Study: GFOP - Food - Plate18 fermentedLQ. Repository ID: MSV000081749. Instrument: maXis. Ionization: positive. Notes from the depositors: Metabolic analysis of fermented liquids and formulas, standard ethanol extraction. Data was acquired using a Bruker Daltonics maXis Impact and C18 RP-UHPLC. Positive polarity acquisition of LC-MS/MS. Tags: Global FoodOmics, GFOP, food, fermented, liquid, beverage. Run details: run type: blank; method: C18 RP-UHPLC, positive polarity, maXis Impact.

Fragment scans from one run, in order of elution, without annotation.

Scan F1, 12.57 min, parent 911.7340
{"ions": [[263.236,29],[335.218,71],[336.219,40],[599.503,180],[600.506,45],[879.739,36],[909.713,61],[911.729,1000]]}

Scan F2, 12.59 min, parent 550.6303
{"ions": [[284.297,25],[298.352,30],[550.630,1000]]}

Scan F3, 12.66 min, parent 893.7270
{"ions": [[293.196,32],[319.223,46],[613.479,65],[614.486,33],[637.477,45],[891.704,113],[893.720,1000]]}

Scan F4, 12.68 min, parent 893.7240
{"ions": [[319.222,42],[597.485,31],[599.505,28],[613.480,68],[639.485,31],[891.704,61],[893.722,1000]]}
